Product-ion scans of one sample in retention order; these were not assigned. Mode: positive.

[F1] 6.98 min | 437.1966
132.078 3.2
205.124 1.7
261.078 2.6
283.689 8.2
283.739 0.9
287.857 5.7
294.015 0.8
297.328 2.5
333.154 2.1
335.318 1.4
345.803 0.8
348.032 0.8
349.193 4.7
372.820 1.7
374.957 1.0
375.182 35.8
375.930 1.7
376.178 2.8
379.191 5.4
380.434 0.7
391.146 10.1
393.191 6.0
394.197 0.9
405.159 4.1
419.188 16.1
420.194 3.0
437.198 100.0

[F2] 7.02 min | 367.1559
68.976 45.3
75.043 61.4
131.068 19.5
133.086 19.6
135.947 17.5
143.010 12.8
145.014 30.5
175.066 24.3
189.019 17.2
197.082 19.7
214.985 44.2
215.066 11.6
223.097 23.8
231.055 36.4
233.070 75.9
251.059 12.9
252.916 14.7
256.943 27.8
261.858 40.4
265.142 50.9
268.080 13.6
270.965 11.5
277.097 41.4
279.877 11.6
280.092 11.7
291.922 13.5
298.899 25.9
301.127 22.6
302.888 24.6
302.979 12.7
321.121 27.2
323.128 29.5
331.798 18.5
335.918 13.0
349.126 100.0
349.178 52.5

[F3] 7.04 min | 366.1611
103.063 9.9
116.071 11.9
129.041 9.7
145.012 11.5
157.135 16.9
167.068 5.9
190.048 12.5
222.861 6.6
223.096 17.9
233.069 52.9
234.066 11.1
238.299 17.9
240.089 6.1
253.067 16.3
260.085 9.9
277.091 22.8
278.097 11.8
280.898 9.9
284.122 31.9
287.917 16.4
298.901 13.7
298.933 6.5
302.019 15.4
304.120 13.0
305.837 25.6
306.908 14.5
320.746 8.7
320.851 7.4
322.128 23.1
333.141 6.2
334.157 8.6
334.902 5.3
347.166 15.2
348.174 44.1
348.908 6.9
366.165 100.0

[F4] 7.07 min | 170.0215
55.055 41.3
77.927 23.7
89.002 23.9
90.992 54.3
118.922 26.0
120.016 100.0
120.956 97.8
121.002 46.3
124.065 22.7
125.950 60.7
126.945 70.3
134.940 33.1
136.934 4.5
138.966 18.4
149.146 11.8
152.980 36.7
161.081 13.4

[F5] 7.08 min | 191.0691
70.976 12.5
80.964 34.4
84.960 36.9
88.075 30.5
100.967 19.6
113.148 4.9
115.023 56.8
115.046 2.0
116.940 76.4
127.005 97.1
127.046 2.6
128.942 27.5
129.932 67.0
136.948 22.8
139.052 100.0
139.099 8.5
144.045 43.8
150.029 35.3
155.001 35.0
173.905 2.6
181.915 28.5
191.065 23.4

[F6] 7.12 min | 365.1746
125.060 1.2
136.074 4.0
147.022 4.1
171.098 14.2
172.104 2.5
184.073 3.7
219.080 1.8
233.029 2.5
233.069 5.6
236.062 2.8
237.084 4.2
247.072 5.3
254.859 1.3
254.945 6.1
259.083 2.8
259.106 2.9
268.010 1.1
278.861 8.2
278.901 0.9
289.128 9.9
297.865 1.5
300.999 1.6
311.827 3.8
314.940 2.9
321.123 0.9
321.149 3.1
329.937 0.9
333.153 1.6
347.169 60.9
348.166 4.0
356.113 3.1
356.142 0.6
365.179 100.0

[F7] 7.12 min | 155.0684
58.961 20.4
75.000 3.1
76.997 7.3
78.981 8.4
80.994 24.1
81.029 1.2
84.960 26.3
84.981 2.7
90.902 10.3
90.977 9.3
92.995 19.9
93.026 1.0
95.008 100.0
96.981 14.7
96.995 8.2
100.974 8.6
104.958 4.2
106.998 3.2
108.979 10.1
118.916 5.6
122.929 5.7
124.957 6.6

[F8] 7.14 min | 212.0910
84.960 1.6
119.057 5.2
141.106 1.5
176.034 3.4
176.905 5.5
179.961 2.2
179.986 2.4
180.942 5.1
184.899 3.8
194.050 14.8
195.079 3.7
195.813 0.5
212.091 100.0

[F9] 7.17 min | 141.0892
50.040 4.0
76.928 100.0
76.968 1.8
76.996 25.1
78.946 14.9
79.013 22.1
95.007 17.5
95.033 1.6
96.076 7.3
100.976 3.3
102.021 35.5
109.025 52.4
109.082 1.2
118.920 9.3
122.911 71.8
122.988 19.1
141.088 17.4

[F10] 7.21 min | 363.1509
70.064 2.8
141.990 3.8
145.016 5.2
171.034 13.8
175.001 6.4
187.026 6.1
189.043 7.0
190.011 6.7
191.203 3.3
204.890 4.1
220.886 2.6
231.092 5.3
233.070 49.7
236.135 3.3
255.042 5.1
257.084 2.7
261.048 5.0
266.915 2.7
275.832 2.2
277.096 100.0
277.239 2.7
277.847 8.5
294.902 4.5
297.148 6.5
301.186 2.4
303.114 6.6
308.870 4.6
312.905 2.8
317.016 4.1
330.914 2.2
331.095 6.3
331.137 96.9
332.136 3.7
344.657 3.2
344.864 2.2
345.116 2.9

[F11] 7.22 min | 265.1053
74.931 4.0
84.960 0.6
98.974 2.9
111.007 1.9
113.958 5.9
119.016 5.2
122.072 12.3
122.130 0.5
144.160 9.6
147.015 7.1
157.055 15.3
161.058 2.1
170.058 10.6
177.086 4.5
178.983 2.9
186.936 4.3
188.956 0.7
199.011 5.3
201.888 11.3
202.905 7.8
202.929 2.3
212.921 14.5
212.996 0.6
214.898 9.3
214.921 4.7
215.041 1.5
215.071 2.0
219.097 9.1
228.860 7.9
229.015 14.2
229.051 1.5
235.180 12.8
265.106 100.0

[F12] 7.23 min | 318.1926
159.076 1.2
171.102 2.0
250.951 1.6
253.928 20.5
259.940 8.5
271.898 1.8
272.077 1.5
273.065 7.8
277.881 5.6
282.914 3.0
285.954 100.0
286.732 1.6
286.889 9.1
286.930 9.2
286.954 8.9
286.971 5.4
287.045 4.5
287.149 1.1
290.872 1.5
292.837 2.0
292.909 1.1
299.900 9.6
299.934 6.6
300.940 5.7
301.083 2.5
301.184 1.5
303.307 1.3
308.894 5.6
318.193 86.2

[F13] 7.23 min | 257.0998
64.982 12.4
83.023 5.6
83.049 43.0
111.079 39.2
113.030 14.3
138.992 28.5
153.024 21.4
160.941 31.7
167.038 56.2
173.920 93.1
173.992 5.2
174.955 87.2
175.016 3.5
192.137 73.9
192.961 11.7
206.881 44.9
206.932 86.3
211.059 19.5
211.094 15.3
222.883 100.0
222.939 4.3
235.106 82.1
239.184 14.9
239.841 6.1
246.234 7.4
257.102 92.4

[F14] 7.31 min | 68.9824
68.979 100.0
69.024 3.7
69.068 10.5

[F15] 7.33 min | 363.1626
89.059 4.9
118.090 2.1
129.072 4.5
129.100 3.6
145.062 2.4
151.045 5.0
156.075 1.6
160.075 4.9
179.063 2.9
181.054 4.9
189.044 12.5
199.062 1.5
203.028 4.5
207.029 5.9
215.132 1.5
231.054 3.7
233.072 4.3
243.174 2.0
250.910 3.5
253.930 1.5
257.072 1.5
257.886 2.1
259.098 1.6
265.118 2.5
277.097 25.9
285.873 4.7
287.111 3.2
294.916 3.0
298.791 3.4
306.151 1.6
312.919 2.7
318.990 4.0
326.893 2.2
331.136 100.0
345.163 7.9
363.165 85.4

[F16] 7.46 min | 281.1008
84.959 13.9
87.044 42.6
97.063 11.3
115.005 16.5
118.997 2.0
120.954 16.9
123.040 11.6
128.965 3.6
166.996 4.3
189.018 5.3
198.925 6.1
199.004 5.8
211.887 8.4
212.948 57.3
216.944 9.5
217.022 9.6
217.874 15.6
217.900 1.6
218.902 9.4
223.091 8.5
225.040 3.8
226.952 3.8
230.933 7.4
230.956 60.6
231.004 12.5
231.960 8.1
234.969 3.0
244.932 7.3
245.096 5.4
245.891 9.0
245.961 2.2
262.862 9.4
263.086 10.0
268.931 11.3
277.018 2.5
281.099 100.0

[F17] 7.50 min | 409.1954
113.095 7.3
156.074 4.4
170.050 3.4
184.134 2.2
189.041 9.3
199.093 6.7
214.113 12.5
233.068 62.6
243.087 3.8
247.114 4.5
259.086 8.6
273.038 10.2
277.093 20.6
303.113 14.5
304.348 2.7
311.102 9.6
321.120 11.4
335.306 6.2
340.906 4.6
345.109 15.9
345.149 21.4
347.132 2.8
347.165 4.7
349.175 3.1
359.050 2.7
361.152 3.0
364.176 2.1
365.154 22.8
377.180 100.0
378.179 5.6
378.256 2.1
391.196 24.0

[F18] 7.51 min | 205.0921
56.964 5.0
74.932 4.6
95.022 7.9
100.992 5.0
101.016 2.3
108.091 5.3
124.963 2.5
130.886 2.5
138.979 3.3
139.050 15.3
145.016 21.0
146.062 10.4
154.973 16.9
157.015 1.7
161.024 1.6
161.065 48.2
161.119 1.2
172.871 6.4
172.987 13.2
183.078 100.0
183.126 4.8
183.146 1.8
186.999 6.5
187.029 7.8
189.042 23.9
205.093 78.9

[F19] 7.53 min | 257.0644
71.084 66.4
84.958 71.9
86.044 99.1
86.070 6.8
86.095 100.0
86.957 13.4
145.994 90.1
178.947 43.8
181.053 75.7
187.016 76.4
188.945 19.9
193.052 37.3
206.953 26.3
207.029 64.1
217.975 78.8
220.887 54.2
220.925 62.3
222.058 21.3
224.884 20.3
224.917 26.9
225.039 41.1

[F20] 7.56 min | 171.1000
55.017 43.9
60.987 18.2
72.078 40.9
74.930 13.0
83.018 43.1
83.039 5.6
90.994 29.8
91.024 2.0
93.071 21.8
97.105 12.0
101.008 7.1
104.957 51.5
116.932 28.3
120.953 100.0
121.006 48.9
121.033 3.6
122.969 63.5
124.991 15.0
126.964 20.8
133.025 27.7
134.937 13.1
135.018 13.4
135.071 2.4
136.991 6.6
138.939 29.3
138.963 26.6
139.018 27.6
139.147 4.9
140.916 29.4
140.963 12.5
152.980 32.3
153.098 22.3
154.936 24.8
154.970 2.9
155.940 25.2
164.013 13.2

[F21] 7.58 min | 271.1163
80.946 39.0
83.014 23.1
83.084 8.5
84.959 100.0
84.988 6.3
99.042 7.0
116.072 55.8
116.104 47.9
129.070 45.4
130.902 17.3
136.940 28.7
153.086 6.5
162.048 15.1
162.137 7.3
170.914 34.7
174.948 31.4
181.068 25.5
189.892 65.8
189.933 6.7
191.900 19.6
192.915 25.1
194.843 6.3
196.910 18.0
197.081 73.6
197.178 8.6
206.780 7.2
207.064 34.9
207.904 44.6
210.978 37.2
217.897 13.4
218.900 24.6
220.943 8.9
252.910 85.8
252.939 35.7
253.078 24.3
271.117 51.5

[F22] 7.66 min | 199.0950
74.929 8.9
79.056 39.8
84.081 16.3
85.098 6.3
92.948 10.4
108.977 38.0
109.009 1.8
110.100 6.5
112.987 21.4
120.954 100.0
122.949 11.6
122.964 24.5
125.081 13.0
134.943 16.1
137.042 11.2
148.957 35.9
150.965 71.6
150.985 9.0
152.983 5.5
155.050 12.8
155.091 14.2
163.076 12.5
166.960 82.4
167.977 3.1
180.974 6.7
180.992 1.4
199.092 53.9

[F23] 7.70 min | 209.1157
111.077 4.0
130.966 10.0
161.021 10.0
163.002 3.5
176.963 8.0
177.032 4.4
190.970 6.7
191.063 2.1
195.076 0.9
209.115 100.0

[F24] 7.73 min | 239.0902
84.958 85.0
99.090 7.9
109.100 29.9
142.990 23.5
148.007 37.4
148.041 2.3
160.939 33.6
170.901 42.2
170.971 2.9
175.943 33.6
188.995 29.8
220.884 8.4
221.002 6.9
239.088 100.0

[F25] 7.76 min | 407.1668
100.989 4.4
112.043 5.4
145.017 5.9
148.968 1.7
189.044 18.0
195.008 2.5
195.069 2.2
196.034 6.4
215.057 3.5
233.070 27.7
254.126 4.4
255.055 2.3
277.097 50.4
297.855 5.8
305.119 2.6
310.881 6.7
315.050 6.7
321.123 100.0
321.174 1.6
321.391 2.0
321.909 1.8
322.125 3.7
328.875 6.4
332.876 3.5
333.360 4.6
345.088 1.6
345.166 4.5
361.112 4.4
364.110 4.8
366.074 1.5
370.938 1.8
371.886 4.5
375.164 34.1
375.273 1.5
377.047 1.9
391.658 3.6

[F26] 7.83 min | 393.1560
151.037 1.8
155.030 5.2
190.042 7.2
199.057 4.1
228.158 1.7
229.063 4.3
233.072 6.6
235.087 3.1
281.752 0.9
289.126 0.9
317.126 4.6
317.164 4.1
347.154 3.7
347.202 0.5
347.673 0.5
347.691 0.7
349.765 1.1
355.396 2.3
361.146 1.3
361.185 4.2
365.105 0.6
365.146 6.6
375.159 4.7
388.130 4.8
393.155 100.0

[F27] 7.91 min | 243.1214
84.958 23.5
100.930 6.6
100.956 0.8
149.024 4.4
162.911 4.6
176.020 3.2
178.946 5.4
179.039 1.6
180.928 1.4
183.048 3.1
183.065 0.5
186.882 9.9
186.955 0.7
190.943 2.2
191.946 2.0
192.938 11.1
196.847 3.7
196.871 0.6
197.066 2.2
199.064 4.8
210.999 5.3
217.936 7.4
224.908 2.3
243.122 100.0

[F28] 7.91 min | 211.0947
84.081 49.3
84.963 100.0
84.995 5.0
85.013 3.4
97.136 14.7
138.917 38.0
138.942 2.9
150.064 6.7
159.080 12.8
160.973 45.9
162.980 67.7
166.938 20.4
166.951 13.3
166.971 2.9
167.065 5.8
169.887 17.9
172.934 58.3
173.066 88.3
173.117 6.8
176.034 18.8
188.889 49.8
190.938 25.6
192.903 73.3
192.933 59.7
198.883 33.0
208.027 33.6
211.091 29.3

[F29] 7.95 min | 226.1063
84.959 48.1
85.966 32.6
86.947 100.0
87.045 58.6
87.080 3.6
88.978 8.5
100.991 11.9
134.937 47.7
134.977 4.1
136.039 15.0
137.004 26.8
137.022 6.1
150.875 35.3
157.023 34.5
161.064 4.1
165.075 20.9
171.038 41.1
173.964 64.6
175.936 66.6
175.960 14.6
183.078 73.7
194.950 53.9
208.973 11.5
222.048 36.0

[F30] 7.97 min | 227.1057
69.068 3.4
71.051 0.9
84.956 4.1
89.060 13.9
91.055 2.8
95.027 9.3
100.992 10.7
111.059 4.7
139.055 17.2
145.018 8.1
147.986 3.8
148.957 10.8
150.966 5.5
152.058 4.3
155.039 1.5
155.113 6.0
157.033 4.3
161.066 58.0
161.171 1.9
162.903 1.8
162.936 4.6
174.074 7.2
177.023 2.1
181.078 3.1
183.077 24.0
188.906 2.7
189.044 17.4
193.029 3.7
194.939 2.6
196.082 6.1
205.092 77.4
205.776 1.7
209.048 4.5
209.240 1.1
211.120 2.7
227.105 100.0

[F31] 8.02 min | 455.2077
70.064 2.1
81.033 7.7
115.088 2.3
120.080 2.8
145.017 4.7
146.088 10.7
185.094 4.7
189.043 6.1
218.912 2.3
229.073 4.0
233.071 9.3
255.720 2.4
259.010 2.2
277.099 3.8
303.121 4.6
307.151 4.6
310.018 2.3
317.113 4.5
317.794 2.2
319.139 3.1
321.117 4.0
322.038 7.7
322.123 2.3
340.838 2.8
349.955 8.8
365.150 4.9
381.855 3.2
391.177 3.0
391.875 2.3
405.898 4.2
409.174 18.2
412.255 5.5
417.954 3.5
423.214 7.5
437.179 23.1
455.212 100.0

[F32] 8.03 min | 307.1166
62.979 4.1
87.045 12.5
111.043 0.6
120.079 8.5
156.888 7.9
201.205 0.6
209.042 3.9
210.852 1.4
210.999 8.5
213.034 6.4
215.042 0.6
221.862 1.7
224.873 7.0
227.062 9.2
236.943 7.0
247.091 3.3
249.842 11.3
256.888 10.3
256.962 1.0
263.058 3.4
275.055 2.0
279.871 2.7
288.949 3.0
289.019 8.0
307.114 100.0

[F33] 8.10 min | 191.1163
56.964 13.5
84.960 100.0
85.007 2.7
127.003 33.9
146.916 68.5
146.956 50.5
166.983 32.5
172.931 33.0
191.113 57.3

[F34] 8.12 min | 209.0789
76.997 22.5
79.001 26.9
81.947 5.9
95.084 38.7
111.858 9.1
116.995 22.3
130.964 18.2
138.162 7.5
159.019 20.3
161.036 23.9
166.019 20.4
172.950 15.3
176.961 14.8
177.087 17.5
177.894 6.6
191.066 100.0

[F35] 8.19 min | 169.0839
56.965 17.0
57.073 2.6
69.067 6.9
80.948 9.6
83.051 18.6
90.948 7.7
96.080 4.3
102.955 18.8
102.972 3.2
103.012 9.2
103.062 2.0
106.938 14.6
107.084 18.9
109.133 1.9
111.083 5.6
118.920 92.2
118.973 1.4
119.011 27.9
124.111 32.5
128.945 1.5
133.022 18.8
133.098 12.8
136.931 100.0
136.962 2.3
136.994 1.0
138.984 24.2
151.044 8.1
152.104 8.8

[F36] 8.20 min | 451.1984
77.073 2.1
81.034 8.5
83.051 9.5
84.080 3.3
126.064 7.1
189.038 5.5
208.140 2.6
215.060 4.0
233.070 11.8
247.084 2.0
252.909 2.3
259.089 3.6
271.098 3.3
277.094 13.8
289.126 8.5
305.122 6.1
307.109 9.1
316.217 2.1
321.123 27.9
328.141 2.9
361.180 8.2
362.798 2.1
365.152 100.0
365.218 2.2
365.803 2.0
366.152 11.7
368.882 4.6
375.164 11.8
386.916 2.9
389.195 2.1
405.165 2.3
419.192 51.0
433.057 2.5
433.175 4.5
433.205 10.0
447.078 3.6

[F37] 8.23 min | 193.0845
56.964 42.5
56.984 7.5
84.959 59.9
85.085 19.2
93.011 48.6
96.995 16.9
97.011 3.9
102.970 45.6
102.996 100.0
104.991 27.6
105.015 1.9
107.050 45.3
107.091 4.6
116.963 85.6
116.994 27.5
120.933 13.8
128.961 44.4
131.009 30.1
131.049 1.9
142.995 50.8
146.948 12.7
147.063 12.8
150.943 10.9
154.896 92.0
154.932 6.1
159.898 26.4
160.915 46.1
161.023 12.0
162.962 21.5
174.909 30.0
174.996 49.7

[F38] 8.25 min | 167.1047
55.016 15.7
56.963 9.3
70.976 8.9
74.930 32.4
77.038 17.7
78.995 16.0
83.085 14.3
84.958 26.2
88.953 100.0
97.063 10.4
102.996 17.1
104.949 51.8
104.967 19.6
105.011 17.7
105.069 9.8
106.973 17.2
115.037 17.3
120.952 24.1
121.009 5.1
123.042 24.4
134.943 13.1
135.919 7.2
136.982 46.6
137.008 3.8
138.963 23.5
138.991 1.6
139.020 1.2
148.960 44.6

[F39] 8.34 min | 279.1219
55.056 14.2
62.063 3.9
80.946 5.2
83.050 8.7
84.960 20.8
100.111 6.7
120.080 7.8
131.058 4.1
137.092 0.7
147.019 2.7
153.025 2.2
184.971 16.6
185.025 5.2
185.050 0.8
191.037 15.8
191.102 12.4
210.816 8.2
212.951 2.5
213.260 1.8
214.915 18.9
214.944 9.1
214.976 16.9
215.882 7.8
215.913 1.7
233.119 9.6
236.772 1.5
243.308 1.8
246.148 12.1
247.053 1.8
249.165 3.7
260.864 8.1
260.945 17.8
261.107 3.9
261.936 1.2
272.859 10.6
279.121 100.0

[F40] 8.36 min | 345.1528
132.902 3.7
139.026 3.6
140.915 0.9
142.052 3.5
152.022 8.9
175.077 6.9
175.117 8.8
180.992 3.5
184.068 0.9
195.936 1.3
211.055 4.8
218.926 3.8
248.952 1.8
254.038 2.4
257.146 3.2
263.933 3.5
266.923 6.0
267.869 2.9
268.925 4.6
269.014 1.7
279.908 10.5
279.987 0.6
280.919 8.4
287.073 4.2
290.920 3.8
294.916 4.3
295.859 0.9
299.896 4.9
301.095 0.7
307.228 0.9
309.122 5.8
309.157 0.7
309.948 1.0
311.206 1.6
327.079 1.1
345.153 100.0

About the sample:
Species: Mus musculus
Instrument: 6545 Q-TOF LC/MS
Preparation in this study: BALF extracted with chloroform-methanol-water (1:3:1); LC-MS/MS on Agilent 6545 Q-TOF, Poroshell 120 SB-C18 column (2.1x100 mm, 2.7 um), positive mode.
Run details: extract: chloroform-methanol-water (1:3:1); health: ARDS model; latitude and longitude as deposited: 40.00 N, 83.02 W; material: bronchoalveolar lavage fluid; treatment: sham (no EV treatment)
Project: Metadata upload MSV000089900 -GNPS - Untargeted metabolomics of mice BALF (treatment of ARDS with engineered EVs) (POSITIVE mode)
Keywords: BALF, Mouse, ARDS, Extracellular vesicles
